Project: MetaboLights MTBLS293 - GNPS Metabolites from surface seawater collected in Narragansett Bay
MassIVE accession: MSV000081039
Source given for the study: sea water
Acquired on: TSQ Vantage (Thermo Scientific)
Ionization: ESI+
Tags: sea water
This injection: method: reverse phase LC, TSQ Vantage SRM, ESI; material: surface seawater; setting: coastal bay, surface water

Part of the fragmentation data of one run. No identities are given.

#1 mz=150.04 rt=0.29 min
-----
87.999 ... 8
105.846 ... 27
108.887 ... 3
110.022 ... 2
121.935 ... 9
123.104 ... 5
128.916 ... 16
131.860 ... 100
133.014 ... 5
135.146 ... 2
-----

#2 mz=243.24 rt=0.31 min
-----
113.138 ... 2
185.187 ... 3
197.058 ... 8
198.202 ... 100
201.183 ... 3
201.932 ... 17
213.265 ... 4
222.248 ... 4
225.197 ... 27
231.000 ... 2
-----

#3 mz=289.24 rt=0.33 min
-----
97.906 ... 5
106.949 ... 2
165.083 ... 3
172.869 ... 5
174.893 ... 4
187.024 ... 2
195.040 ... 13
197.243 ... 5
220.968 ... 3
226.238 ... 3
227.206 ... 3
230.986 ... 4
242.726 ... 5
244.291 ... 2
245.126 ... 13
247.734 ... 100
262.167 ... 10
265.738 ... 19
271.052 ... 26
271.972 ... 4
-----

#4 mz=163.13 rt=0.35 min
-----
72.919 ... 8
80.989 ... 3
88.989 ... 14
90.877 ... 13
93.017 ... 2
94.991 ... 3
98.928 ... 9
101.009 ... 6
106.868 ... 36
115.085 ... 4
116.962 ... 100
119.083 ... 5
119.883 ... 3
120.905 ... 87
121.903 ... 29
134.962 ... 14
136.051 ... 5
139.060 ... 9
139.921 ... 4
145.006 ... 25
146.063 ... 3
-----

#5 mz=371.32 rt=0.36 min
-----
110.941 ... 2
128.941 ... 56
133.083 ... 5
147.003 ... 100
197.076 ... 7
202.966 ... 3
220.078 ... 9
236.036 ... 3
240.765 ... 39
257.078 ... 18
258.855 ... 69
294.341 ... 8
309.211 ... 4
324.975 ... 22
326.126 ... 5
328.052 ... 2
328.940 ... 4
329.875 ... 14
334.876 ... 9
353.257 ... 13
354.657 ... 14
357.883 ... 4
-----

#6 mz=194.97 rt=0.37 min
-----
57.976 ... 3
89.014 ... 6
132.988 ... 13
134.925 ... 16
136.073 ... 3
137.927 ... 4
139.068 ... 2
149.111 ... 6
153.008 ... 6
153.914 ... 100
162.972 ... 6
166.085 ... 5
167.139 ... 6
176.106 ... 4
176.964 ... 19
-----

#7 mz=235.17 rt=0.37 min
-----
123.087 ... 6
127.151 ... 3
137.139 ... 4
144.908 ... 2
153.105 ... 2
172.985 ... 3
179.086 ... 100
182.891 ... 2
189.011 ... 6
192.973 ... 19
193.902 ... 48
199.139 ... 3
205.128 ... 2
206.929 ... 11
211.809 ... 2
217.116 ... 29
218.139 ... 3
-----

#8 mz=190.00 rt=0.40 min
-----
64.007 ... 3
109.073 ... 7
116.083 ... 2
118.130 ... 5
121.938 ... 5
142.955 ... 6
143.899 ... 6
144.937 ... 17
146.122 ... 5
147.125 ... 6
148.051 ... 9
148.847 ... 100
158.097 ... 4
162.207 ... 10
166.853 ... 13
169.063 ... 9
171.942 ... 33
172.902 ... 20
-----

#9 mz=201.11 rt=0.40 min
-----
94.994 ... 3
111.079 ... 17
114.045 ... 4
123.128 ... 4
128.937 ... 69
136.924 ... 2
137.972 ... 2
141.096 ... 5
147.137 ... 3
152.972 ... 2
154.961 ... 6
156.178 ... 3
156.848 ... 4
157.877 ... 4
158.891 ... 12
159.878 ... 44
169.134 ... 5
171.028 ... 4
182.980 ... 100
184.047 ... 6
-----

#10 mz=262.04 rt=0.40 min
-----
119.082 ... 6
128.915 ... 4
139.026 ... 3
166.111 ... 3
168.002 ... 6
199.773 ... 3
202.259 ... 8
206.066 ... 22
216.081 ... 9
217.020 ... 10
219.160 ... 5
220.051 ... 26
220.833 ... 100
234.069 ... 5
239.113 ... 4
241.233 ... 7
241.966 ... 4
243.136 ... 14
244.187 ... 29
245.091 ... 33
246.205 ... 5
253.214 ... 11
-----

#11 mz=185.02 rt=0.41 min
-----
96.988 ... 3
109.004 ... 3
111.107 ... 2
124.974 ... 6
129.082 ... 5
139.013 ... 3
140.909 ... 50
142.989 ... 8
143.828 ... 100
149.161 ... 6
152.870 ... 2
164.060 ... 4
167.003 ... 41
167.984 ... 8
-----

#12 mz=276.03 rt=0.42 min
-----
112.082 ... 5
134.889 ... 3
197.140 ... 12
215.168 ... 16
217.157 ... 6
219.867 ... 3
231.955 ... 4
234.921 ... 100
246.110 ... 2
247.948 ... 5
251.115 ... 4
253.088 ... 5
257.160 ... 3
258.019 ... 11
258.777 ... 17
260.730 ... 9
267.170 ... 15
-----

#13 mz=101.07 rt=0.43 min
-----
55.005 ... 4
55.957 ... 4
59.051 ... 28
59.966 ... 100
73.005 ... 12
74.003 ... 3
82.928 ... 94
84.008 ... 7
-----

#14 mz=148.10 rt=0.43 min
-----
70.055 ... 4
72.903 ... 10
73.880 ... 3
85.945 ... 3
101.929 ... 8
105.079 ... 26
105.981 ... 13
119.874 ... 17
127.134 ... 21
128.137 ... 3
130.005 ... 100
130.871 ... 34
138.990 ... 19
-----

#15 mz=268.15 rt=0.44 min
-----
113.999 ... 12
122.943 ... 9
126.148 ... 9
165.112 ... 9
184.171 ... 10
192.991 ... 23
194.004 ... 7
195.984 ... 7
201.196 ... 9
206.231 ... 10
211.779 ... 33
221.975 ... 5
222.972 ... 100
224.156 ... 15
225.004 ... 9
225.957 ... 24
226.898 ... 93
241.288 ... 3
250.238 ... 74
-----

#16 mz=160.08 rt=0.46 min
-----
97.959 ... 37
100.082 ... 28
101.869 ... 6
103.000 ... 3
109.963 ... 4
114.038 ... 38
115.004 ... 16
115.864 ... 43
116.933 ... 10
118.048 ... 6
118.908 ... 9
141.871 ... 100
143.037 ... 16
-----

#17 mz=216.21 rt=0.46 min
-----
81.040 ... 4
102.006 ... 4
114.129 ... 8
129.108 ... 2
133.992 ... 3
145.123 ... 3
146.169 ... 4
156.955 ... 4
160.094 ... 4
171.212 ... 20
174.889 ... 100
180.173 ... 3
188.034 ... 5
188.867 ... 4
195.067 ... 7
198.055 ... 26
198.905 ... 18
200.201 ... 5
-----

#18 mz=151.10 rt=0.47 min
-----
62.979 ... 2
82.874 ... 2
88.952 ... 100
95.015 ... 3
104.893 ... 4
107.028 ... 13
108.968 ... 9
109.876 ... 76
122.920 ... 10
132.993 ... 81
138.100 ... 2
138.817 ... 20
-----

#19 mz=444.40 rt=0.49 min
-----
183.083 ... 5
330.138 ... 7
363.011 ... 23
397.681 ... 37
399.326 ... 18
403.171 ... 30
427.234 ... 100
-----

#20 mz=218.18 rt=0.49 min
-----
114.155 ... 2
155.951 ... 2
171.846 ... 8
176.035 ... 6
176.874 ... 100
190.091 ... 3
199.974 ... 15
201.009 ... 16
203.148 ... 2
-----

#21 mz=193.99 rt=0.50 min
-----
57.945 ... 5
99.877 ... 4
134.929 ... 23
136.989 ... 3
148.119 ... 6
148.999 ... 3
149.899 ... 2
151.874 ... 6
152.891 ... 100
164.985 ... 2
166.147 ... 12
170.914 ... 4
175.125 ... 4
176.135 ... 11
177.195 ... 3
-----

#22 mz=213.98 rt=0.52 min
-----
87.999 ... 24
93.873 ... 4
107.056 ... 4
113.976 ... 5
126.072 ... 3
128.917 ... 2
130.105 ... 4
131.076 ... 5
132.146 ... 4
138.923 ... 2
139.978 ... 2
140.972 ... 13
142.055 ... 4
153.844 ... 2
155.924 ... 2
158.100 ... 63
163.189 ... 6
167.817 ... 23
171.032 ... 11
172.021 ... 2
172.966 ... 100
177.015 ... 15
178.027 ... 9
180.927 ... 3
185.098 ... 3
185.883 ... 6
195.174 ... 31
196.091 ... 42
196.930 ... 4
-----

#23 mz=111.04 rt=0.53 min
-----
67.997 ... 5
68.884 ... 65
69.948 ... 16
82.092 ... 10
82.990 ... 33
83.941 ... 100
91.112 ... 2
93.066 ... 16
94.052 ... 7
96.101 ... 9
108.113 ... 6
-----

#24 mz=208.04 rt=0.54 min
-----
98.055 ... 4
125.913 ... 4
146.100 ... 5
148.126 ... 5
149.037 ... 12
164.999 ... 12
165.986 ... 13
166.932 ... 100
171.154 ... 5
179.969 ... 4
184.824 ... 17
187.204 ... 5
190.019 ... 24
191.008 ... 17
192.136 ... 3
-----

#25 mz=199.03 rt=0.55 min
-----
68.931 ... 30
71.038 ... 7
72.016 ... 25
78.985 ... 21
80.897 ... 31
81.993 ... 8
82.913 ... 73
84.020 ... 8
84.900 ... 6
86.008 ... 14
93.028 ... 28
93.990 ... 5
94.996 ... 36
96.093 ... 7
96.979 ... 57
97.985 ... 9
99.946 ... 18
106.940 ... 29
108.028 ... 7
108.989 ... 10
109.956 ... 6
110.991 ... 29
114.074 ... 30
121.017 ... 35
123.038 ... 6
124.976 ... 11
128.166 ... 18
135.011 ... 10
138.065 ... 8
138.836 ... 10
140.050 ... 5
156.139 ... 14
157.949 ... 100
162.985 ... 25
181.042 ... 32
182.064 ... 7
-----

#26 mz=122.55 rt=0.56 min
-----
76.014 ... 28
79.042 ... 11
79.945 ... 7
82.038 ... 32
87.966 ... 5
95.951 ... 11
103.984 ... 100
111.917 ... 3
-----

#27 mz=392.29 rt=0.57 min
-----
120.887 ... 3
148.927 ... 100
149.909 ... 47
166.845 ... 22
167.865 ... 9
262.087 ... 5
278.986 ... 16
280.009 ... 30
-----

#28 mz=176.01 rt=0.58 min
-----
89.044 ... 13
118.099 ... 3
129.843 ... 15
130.980 ... 6
131.956 ... 5
134.001 ... 4
134.830 ... 16
147.963 ... 9
149.158 ... 6
155.078 ... 9
157.004 ... 5
157.900 ... 100
159.051 ... 34
-----

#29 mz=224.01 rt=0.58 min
-----
93.024 ... 4
121.017 ... 3
135.150 ... 3
139.177 ... 6
148.982 ... 2
164.916 ... 27
167.157 ... 3
177.004 ... 63
177.990 ... 39
182.868 ... 100
188.148 ... 2
204.994 ... 3
206.093 ... 7
207.079 ... 7
208.177 ... 8
-----

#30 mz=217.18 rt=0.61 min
-----
81.023 ... 9
98.923 ... 4
103.031 ... 2
110.923 ... 12
121.083 ... 9
126.984 ... 14
128.005 ... 3
128.875 ... 20
129.893 ... 5
130.951 ... 3
144.990 ... 19
147.112 ... 10
154.919 ... 54
156.940 ... 10
157.952 ... 2
160.864 ... 2
170.887 ... 29
172.997 ... 51
174.033 ... 4
174.958 ... 19
175.940 ... 53
179.817 ... 3
181.124 ... 2
185.158 ... 14
187.215 ... 8
188.985 ... 16
199.039 ... 100
199.945 ... 4
202.247 ... 3
-----

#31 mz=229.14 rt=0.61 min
-----
100.945 ... 3
128.975 ... 21
141.134 ... 3
146.940 ... 31
151.102 ... 3
182.984 ... 3
185.130 ... 2
186.964 ... 4
187.929 ... 19
193.078 ... 15
196.840 ... 2
198.188 ... 2
201.034 ... 4
211.052 ... 100
220.017 ... 4
-----

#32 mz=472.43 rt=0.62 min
-----
289.248 ... 52
344.227 ... 27
353.667 ... 5
401.004 ... 41
413.264 ... 27
427.246 ... 100
431.008 ... 17
435.711 ... 14
448.282 ... 9
453.892 ... 32
454.750 ... 4
-----

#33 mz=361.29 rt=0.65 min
-----
249.132 ... 85
251.080 ... 65
271.102 ... 39
272.170 ... 35
272.704 ... 10
274.031 ... 13
279.116 ... 13
289.089 ... 91
293.039 ... 26
297.015 ... 30
301.353 ... 40
302.035 ... 15
302.760 ... 100
303.720 ... 14
315.060 ... 75
315.949 ... 66
319.107 ... 12
319.998 ... 87
320.802 ... 12
329.119 ... 13
342.929 ... 79
343.885 ... 9
-----

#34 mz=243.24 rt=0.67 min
-----
183.065 ... 3
196.967 ... 7
198.167 ... 100
200.880 ... 4
201.969 ... 12
224.973 ... 16
226.131 ... 4
-----

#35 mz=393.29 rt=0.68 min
-----
148.987 ... 100
149.939 ... 47
150.966 ... 46
167.008 ... 17
272.708 ... 6
279.222 ... 9
280.075 ... 5
281.298 ... 21
303.954 ... 3
321.995 ... 8
351.763 ... 20
356.950 ... 2
369.825 ... 11
373.413 ... 8
374.873 ... 32
-----

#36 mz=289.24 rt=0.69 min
-----
145.001 ... 20
175.056 ... 11
179.038 ... 6
185.199 ... 3
189.088 ... 8
194.943 ... 20
200.166 ... 5
206.125 ... 4
206.830 ... 5
216.986 ... 5
221.030 ... 6
228.945 ... 6
231.132 ... 3
233.042 ... 3
243.063 ... 43
247.081 ... 5
247.801 ... 100
253.207 ... 7
259.038 ... 2
260.963 ... 2
265.862 ... 24
270.995 ... 46
272.034 ... 5
-----

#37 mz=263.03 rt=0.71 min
-----
203.000 ... 2
216.948 ... 100
221.162 ... 6
221.901 ... 4
226.885 ... 3
228.271 ... 3
233.746 ... 2
234.846 ... 11
244.940 ... 18
-----

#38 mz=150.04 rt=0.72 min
-----
87.915 ... 10
103.899 ... 4
121.983 ... 4
123.058 ... 6
131.892 ... 100
133.050 ... 7
-----

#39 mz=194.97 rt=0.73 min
-----
57.996 ... 15
88.958 ... 18
96.949 ... 2
97.973 ... 6
99.031 ... 3
107.008 ... 3
110.052 ... 2
117.036 ... 3
131.047 ... 5
133.004 ... 24
134.920 ... 38
136.132 ... 8
138.046 ... 21
149.033 ... 26
149.901 ... 5
151.027 ... 11
152.110 ... 6
152.906 ... 17
159.196 ... 6
160.167 ... 3
163.072 ... 10
165.986 ... 49
167.212 ... 7
168.215 ... 6
171.849 ... 10
176.177 ... 8
177.093 ... 100
178.002 ... 3
179.056 ... 10
-----

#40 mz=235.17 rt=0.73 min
-----
153.093 ... 5
179.060 ... 100
189.128 ... 10
193.020 ... 8
193.909 ... 62
199.242 ... 2
206.984 ... 4
217.249 ... 9
-----
